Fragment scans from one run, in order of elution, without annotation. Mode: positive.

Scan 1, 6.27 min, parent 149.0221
strong (>30%): 149.0227
medium (5-30%): 149.0875 148.0945

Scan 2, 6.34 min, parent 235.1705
strong (>30%): 86.0975 217.0994 178.1549
medium (5-30%): 193.0837

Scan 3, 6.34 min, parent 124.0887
strong (>30%): 124.0865 124.0377
medium (5-30%): 123.0961

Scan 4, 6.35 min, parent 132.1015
strong (>30%): 132.1028
medium (5-30%): 86.0927

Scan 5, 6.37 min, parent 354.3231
strong (>30%): 331.3044 354.3186 332.3000 333.2973 324.3286 318.2149 102.0448 314.2904 349.3206 196.9577
medium (5-30%): 168.0364 245.2299 331.2728 111.1169 231.1789 311.1866 338.9661 331.1924 331.7077 313.3846 332.9721 335.0124 191.1445 328.2837 324.3625 331.6622 95.0267 333.3358

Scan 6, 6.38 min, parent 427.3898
strong (>30%): 324.3268 427.3940
medium (5-30%): 325.3242 326.3256 132.1035 320.8716
weak (<5%): 425.8285 400.9987 425.2946 391.3043 297.1332 323.9344 327.0567 380.3763

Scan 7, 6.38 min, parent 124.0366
strong (>30%): 124.0870
medium (5-30%): 124.0363

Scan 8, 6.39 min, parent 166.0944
strong (>30%): 166.0960
medium (5-30%): 125.0944 124.0841 162.0103 125.9857 107.9646

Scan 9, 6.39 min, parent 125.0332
strong (>30%): 125.0360 115.9689 107.0579 102.9694

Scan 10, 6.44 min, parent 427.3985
strong (>30%): 324.3250
medium (5-30%): 325.3305 326.3316

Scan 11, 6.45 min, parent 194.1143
strong (>30%): 194.1163
medium (5-30%): 153.0778 109.0736 135.0422 171.9873

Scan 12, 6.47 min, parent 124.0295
strong (>30%): 124.0869
medium (5-30%): 124.0367
weak (<5%): 123.0884

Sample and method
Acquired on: maXis
Run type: blank
Title: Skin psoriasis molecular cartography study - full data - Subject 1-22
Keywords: Skin, Psoriasis
